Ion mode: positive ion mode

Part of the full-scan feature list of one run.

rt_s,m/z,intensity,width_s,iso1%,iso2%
439,171.995,1.4e1,8,-,-
439,331.078,1.2e1,4,-,-
439,115.964,2.1e1,9,-,-
444,171.996,1.6e1,11,-,-
444,241.885,1.4e1,8,-,-
444,117.963,1.4e1,7,-,-
444,115.968,2.6e1,4,-,-
444,100.507,1.5e1,12,-,-
445,112.964,1.4e1,3,-,-
445,401.179,2.7e1,3,-,-
445,111.983,1.9e1,9,-,-
446,169.984,2.0e1,4,-,-
446,115.963,1.9e1,4,-,-
448,145.932,1.4e1,9,-,-
449,141.961,4.4e1,39,-,-
449,159.963,1.4e1,5,-,-
449,154.991,1.5e1,5,-,-
451,111.520,1.3e1,21,-,-
451,165.125,4.5e1,5,-,-
451,251.126,1.4e1,4,-,-
452,147.117,4.7e1,3,-,-
452,323.084,3.3e1,3,-,-
452,238.067,2.3e1,3,-,-
452,285.063,1.6e1,3,-,-
453,139.990,1.3e1,17,-,-
454,241.888,1.4e1,8,-,-
456,387.170,5.6e1,3,36,-
456,489.357,2.5e1,3,-,-
456,712.408,2.2e1,3,-,-
456,179.137,1.8e1,4,-,-
456,151.109,1.7e1,3,-,-
456,177.126,5.4e1,3,-,-
456,376.305,5.2e1,4,-,-
456,426.170,2.1e1,3,-,-
457,159.117,4.4e1,4,-,-
457,362.290,3.3e1,4,-,-
457,133.104,2.5e1,4,-,-
457,145.927,1.1e1,5,-,-
457,171.102,1.7e1,4,-,-
458,154.989,1.4e1,4,-,-
458,186.962,3.5e1,7,-,-
459,158.000,1.3e1,4,-,-
461,121.102,2.6e1,3,-,-
461,277.091,1.4e1,2,-,-
461,114.968,1.2e1,6,-,-
462,119.084,5.2e1,4,-,-
462,273.079,4.2e1,5,-,-
462,486.240,2.4e1,3,-,-
462,467.269,2.2e1,5,-,-
462,236.067,1.4e1,4,-,-
462,309.105,1.3e1,5,-,-
462,137.133,5.6e1,3,-,-
462,133.103,5.2e1,4,-,-
462,119.087,4.7e1,4,-,-
462,135.116,4.4e1,5,-,-
462,487.239,3.8e1,3,-,-
462,749.286,3.4e1,4,-,-
462,750.303,3.1e1,4,42,74
462,268.076,3.1e1,5,-,-
462,536.148,1.7e1,4,-,-
462,123.082,1.6e1,4,-,-
462,167.145,1.6e1,4,-,-
462,599.334,1.1e1,5,-,-
463,105.069,2.5e1,5,-,-
465,141.959,3.4e1,13,-,-
465,128.952,5.7e1,39,-,-
465,169.979,1.8e1,10,-,-
465,171.996,1.2e1,8,-,-
469,130.967,5.7e1,52,-,-
469,112.959,1.5e1,11,-,-
470,154.991,1.9e1,13,-,-
471,182.973,1.6e1,4,-,-
471,113.966,5.3e1,6,-,-
472,186.958,4.9e1,71,-,-
474,186.961,4.3e1,5,-,-
474,130.010,1.2e1,6,-,-
474,145.930,1.1e1,8,-,-
475,100.508,1.5e1,17,-,-
475,684.263,1.6e1,3,-,-
476,257.226,5.1e1,6,-,-
476,680.272,2.2e1,3,-,-
476,682.271,1.9e1,4,-,-
476,241.888,1.5e1,5,-,-
476,487.281,2.9e1,4,-,-
476,679.274,1.9e1,5,-,-
477,568.311,5.2e1,5,-,-
477,283.241,4.8e1,5,-,-
477,505.282,2.6e1,6,-,-
477,156.971,1.2e1,5,-,-
477,513.284,4.2e1,5,39,-
477,302.258,2.8e1,5,-,-
478,636.228,3.7e1,3,-,-
478,566.306,1.8e1,5,-,-
478,529.264,1.4e1,4,-,-
478,548.291,1.3e1,4,-,-
478,485.284,2.6e1,5,-,-
478,679.264,1.3e1,3,-,-
479,115.966,1.9e1,20,-,-
479,117.960,1.3e1,9,-,-
479,273.226,1.2e1,5,-,-
480,141.960,4.0e1,8,-,-
482,182.983,1.6e1,9,-,-
484,114.972,1.2e1,13,-,-
484,679.259,1.2e1,4,-,-
485,143.958,1.4e1,5,-,-
485,301.251,3.4e1,2,-,-
485,607.306,1.5e1,3,-,-
487,115.965,2.3e1,4,-,-
487,169.975,1.6e1,12,-,-
488,112.960,2.2e1,6,-,-
488,111.520,1.6e1,8,-,-
489,145.933,1.2e1,4,-,-
489,149.025,2.2e1,5,-,-
491,111.984,2.3e1,19,-,-
492,128.951,5.4e1,26,-,-
493,159.966,1.4e1,4,-,-
493,154.986,1.9e1,9,-,-
496,141.961,4.4e1,8,-,-
496,112.958,1.4e1,3,-,-
497,145.929,1.4e1,3,-,-
498,115.963,2.2e1,6,-,-
501,115.968,1.6e1,2,-,-
503,139.989,1.8e1,13,-,-
503,241.886,1.6e1,8,-,-
503,112.963,1.3e1,8,-,-
505,353.234,1.9e1,6,-,-
506,115.966,2.4e1,15,-,-
508,141.962,3.9e1,6,-,-
509,130.967,5.5e1,13,-,-
509,241.884,1.4e1,4,-,-
515,159.965,1.2e1,8,-,-
516,128.953,5.0e1,52,-,-
516,111.985,2.1e1,13,-,-
518,171.990,1.5e1,5,-,-
518,159.965,1.2e1,8,-,-
518,186.956,3.7e1,4,-,-
519,115.962,1.8e1,5,-,-
519,154.989,1.7e1,5,-,-
520,182.984,1.5e1,7,-,-
520,130.967,5.4e1,20,-,-
522,139.989,2.4e1,18,-,-
523,141.961,5.1e1,8,-,-
523,111.518,1.2e1,9,-,-
523,143.958,1.5e1,8,-,-
523,114.967,1.2e1,4,-,-
524,113.013,1.1e1,9,-,-
524,154.989,1.4e1,3,-,-
527,186.959,5.2e1,9,-,-
527,112.964,2.0e1,5,-,-
527,184.981,1.7e1,3,-,-
527,169.981,1.4e1,6,-,-
528,111.980,1.4e1,5,-,-
529,111.986,1.8e1,5,-,-
529,111.521,1.6e1,12,-,-
530,141.963,4.7e1,4,-,-
532,186.956,4.3e1,5,-,-
533,154.995,1.6e1,6,-,-
533,111.983,2.2e1,3,-,-
534,275.201,3.0e1,4,-,-
534,333.204,1.4e1,4,-,-
535,115.965,2.2e1,19,-,-
537,241.883,1.8e1,5,-,-
538,110.018,2.7e1,29,-,-
541,186.958,3.7e1,14,-,-
541,139.985,2.5e1,9,-,-
544,139.988,1.8e1,10,-,-
544,143.957,2.0e1,5,-,-
544,184.984,1.3e1,8,-,-
545,186.961,3.5e1,7,-,-
546,467.238,1.9e1,4,-,-
546,169.976,1.6e1,8,-,-
546,487.103,1.6e1,6,-,-
547,267.124,6.1e1,5,-,-
547,486.093,4.4e1,4,-,-
547,369.168,3.9e1,3,15,-
547,790.369,3.0e1,4,-,-
547,488.264,2.0e1,4,-,-
547,466.215,3.9e1,5,-,-
547,281.098,3.6e1,5,-,-
547,405.217,2.3e1,5,-,-
547,115.965,2.2e1,4,-,-
547,434.250,1.7e1,5,-,-
547,129.053,1.2e1,4,-,-
548,147.064,1.7e1,4,-,-
548,106.073,1.2e1,6,-,-
549,130.969,4.3e1,4,-,-
549,115.961,1.5e1,2,-,-
549,159.964,1.4e1,3,-,-
549,184.977,1.4e1,4,-,-
550,100.510,1.3e1,4,-,-
550,154.992,1.8e1,9,-,-
552,186.956,4.1e1,8,-,-
552,111.520,1.4e1,11,-,-
552,241.887,1.2e1,5,-,-
552,112.958,1.1e1,5,-,-
553,143.960,1.3e1,7,-,-
553,184.985,1.7e1,7,-,-
554,114.969,1.2e1,3,-,-
555,115.963,1.9e1,2,-,-
555,117.960,1.3e1,4,-,-
556,141.959,3.5e1,13,-,-
557,156.971,1.2e1,6,-,-
559,241.886,1.5e1,4,-,-
561,186.961,3.2e1,8,-,-
561,111.517,1.6e1,4,-,-
561,128.952,4.5e1,16,-,-
563,186.958,3.5e1,9,-,-
563,117.963,1.2e1,6,-,-
565,241.888,2.5e1,2,-,-
566,111.519,1.6e1,19,-,-
566,112.958,1.2e1,3,-,-
567,169.979,1.6e1,6,-,-
567,141.960,4.1e1,12,-,-
568,159.966,1.2e1,7,-,-
569,111.984,3.0e1,17,-,-
569,115.965,1.9e1,16,-,-
570,186.961,4.2e1,6,-,-
570,145.931,1.5e1,4,-,-
571,337.271,1.3e1,5,-,-
572,110.018,2.8e1,19,-,-
572,182.984,1.8e1,5,-,-
573,169.980,1.4e1,3,-,-
574,115.966,2.1e1,9,-,-
575,128.954,3.6e1,4,-,-
577,143.958,1.6e1,5,-,-
578,241.888,1.4e1,7,-,-
579,145.940,1.3e1,6,-,-
579,171.995,1.4e1,6,-,-
580,112.959,1.4e1,9,-,-
580,141.960,4.0e1,8,-,-
581,143.963,1.4e1,6,-,-
582,115.963,2.1e1,6,-,-
585,154.987,1.6e1,7,-,-
586,141.965,4.0e1,8,-,-
587,113.015,1.3e1,5,-,-
587,258.887,1.2e1,10,-,-
587,186.960,4.2e1,17,-,-
588,128.951,4.5e1,26,-,-
590,128.954,3.5e1,5,-,-
591,113.967,4.6e1,4,-,-
591,143.959,1.6e1,7,-,-
594,169.978,1.4e1,6,-,-
596,241.889,1.7e1,6,-,-
596,128.953,4.2e1,2,-,-
598,154.992,1.7e1,4,-,-
598,158.004,1.3e1,4,-,-
598,111.983,2.2e1,9,-,-
601,141.959,4.4e1,3,-,-
601,241.884,1.9e1,6,-,-
603,117.960,1.2e1,5,-,-
604,461.273,2.3e1,5,-,-
604,415.215,3.9e1,5,-,-
604,446.254,2.6e1,4,-,-
604,437.193,1.9e1,5,-,-
605,141.958,3.9e1,4,-,-
606,318.299,1.2e1,3,-,-
607,112.956,1.3e1,10,-,-
607,169.977,1.2e1,9,-,-
607,186.958,4.1e1,8,-,-
608,184.984,1.7e1,11,-,-
609,115.966,1.8e1,6,-,-
610,169.980,1.3e1,3,-,-
611,337.235,3.5e1,3,-,-
611,346.294,1.3e1,3,-,-
612,112.517,1.3e1,8,-,-
615,128.952,4.2e1,16,-,-
615,115.964,2.4e1,9,-,-
616,141.961,4.1e1,17,-,-
616,111.985,2.2e1,4,-,-
616,415.215,1.1e1,4,-,-
617,360.314,2.7e1,3,-,-
617,346.295,2.1e1,4,-,-
617,337.234,4.8e1,2,-,-
618,704.322,2.3e1,4,87,-
618,154.991,1.8e1,4,-,-
619,515.327,3.2e1,5,-,-
619,733.290,2.3e1,4,-,-
619,243.213,2.1e1,5,-,-
619,571.241,2.8e1,4,-,-
619,573.236,1.4e1,3,-,-
619,269.178,1.4e1,5,-,-
620,366.145,4.8e1,6,40,-
620,705.330,3.6e1,3,67,-
620,186.960,3.2e1,22,-,-
621,368.145,3.5e1,4,-,-
622,241.886,1.4e1,4,-,-
623,169.975,1.2e1,3,-,-
623,130.967,3.2e1,22,-,-
624,112.517,1.4e1,14,-,-
625,184.986,2.3e1,11,-,-
625,143.957,1.5e1,3,-,-
626,140.993,1.6e1,7,-,-
626,110.017,3.5e1,61,-,-
626,100.507,2.3e1,9,-,-
626,111.520,2.3e1,11,-,-
627,450.226,1.3e1,3,-,-
628,335.250,3.2e1,7,-,-
629,492.272,5.9e1,4,-,-
629,540.298,4.9e1,5,-,-
629,128.951,3.5e1,27,-,-
629,240.099,1.8e1,4,-,-
629,493.287,1.6e1,5,-,-
630,521.278,4.9e1,5,-,-
630,452.233,4.1e1,6,-,-
630,540.310,3.9e1,5,-,-
630,412.211,3.0e1,4,-,-
630,617.247,1.3e1,6,-,-
631,113.965,5.0e1,56,-,-
631,111.980,1.7e1,3,-,-
633,141.959,3.8e1,9,-,-
633,154.990,1.6e1,3,-,-
635,733.297,3.3e1,6,-,-
635,285.118,1.2e1,5,-,-
635,515.316,4.3e1,3,-,-
635,704.320,3.4e1,4,-,-
635,293.213,2.0e1,4,-,-
635,366.647,1.2e1,3,-,-
636,659.360,3.9e1,4,-,-
636,677.380,2.5e1,6,-,-
636,569.234,1.9e1,4,-,-
636,673.298,1.8e1,4,-,-
636,734.269,1.1e1,5,-,-
636,367.146,6.2e1,3,38,-
636,497.309,5.7e1,4,-,-
636,705.326,4.6e1,4,58,-
636,368.141,2.7e1,5,-,-
636,309.205,1.8e1,5,-,-
637,617.270,2.9e1,4,-,-
637,366.146,2.1e1,4,-,-
637,577.273,3.2e1,4,-,-
637,262.227,1.6e1,6,-,-
638,595.285,4.3e1,5,-,-
638,468.312,3.0e1,3,-,-
638,115.965,2.5e1,13,-,-
638,111.519,2.0e1,17,-,-
639,112.515,1.3e1,8,-,-
639,156.969,1.2e1,5,-,-
640,141.962,3.5e1,3,-,-
641,458.269,2.4e1,2,-,-
641,498.269,1.6e1,4,-,-
641,113.013,1.2e1,7,-,-
642,186.958,2.8e1,8,-,-
642,111.518,2.3e1,5,-,-
643,154.989,2.0e1,4,-,-
643,143.960,2.6e1,3,-,-
643,112.962,1.2e1,5,-,-
644,452.242,3.8e1,4,-,-
644,540.301,4.8e1,5,-,-
644,452.236,3.5e1,6,-,-
645,492.273,6.1e1,6,-,-
645,111.521,2.1e1,5,-,-
646,184.986,2.2e1,9,-,-
646,241.889,1.4e1,8,-,-
647,140.994,1.6e1,4,-,-
649,141.959,3.7e1,3,-,-
649,154.992,1.6e1,5,-,-
650,139.985,3.1e1,6,-,-
651,111.983,1.6e1,5,-,-
652,100.508,3.1e1,23,-,-
652,115.966,2.3e1,6,-,-
652,112.517,1.3e1,6,-,-
653,140.995,1.3e1,10,-,-
655,139.991,2.4e1,5,-,-
655,184.984,2.1e1,5,-,-
655,110.018,2.8e1,22,-,-
657,143.958,1.5e1,4,-,-
658,158.002,1.1e1,10,-,-
658,112.518,1.7e1,4,-,-
659,333.137,1.7e1,4,-,-
659,577.278,5.4e1,3,-,-
659,317.209,1.4e1,4,-,-
660,130.965,2.9e1,7,-,-
660,335.258,1.8e1,6,-,-
661,577.272,6.0e1,3,-,-
661,143.963,2.4e1,4,-,-
662,186.960,3.0e1,7,-,-
662,128.951,3.0e1,24,-,-
663,154.991,1.4e1,9,-,-
663,111.520,3.0e1,15,-,-
663,112.519,1.4e1,3,-,-
664,432.886,1.1e1,6,-,-
664,141.961,3.7e1,8,-,-
664,139.989,3.4e1,23,-,-
664,112.959,1.4e1,14,-,-
666,184.985,2.4e1,10,-,-
666,115.964,2.3e1,15,-,-
666,143.960,2.1e1,4,-,-
666,112.516,1.9e1,4,-,-
667,241.882,1.2e1,4,-,-
667,141.985,1.6e1,5,-,-
668,335.254,3.5e1,4,-,-
668,549.213,1.2e1,6,-,-
669,1009.512,5.8e1,3,47,-
669,559.171,4.1e1,7,-,-
669,259.203,2.2e1,5,-,-
669,561.167,3.8e1,2,-,-
669,470.243,2.2e1,5,-,-
669,281.090,1.6e1,3,-,-
669,1063.415,1.4e1,3,-,-
669,139.020,1.2e1,8,-,-
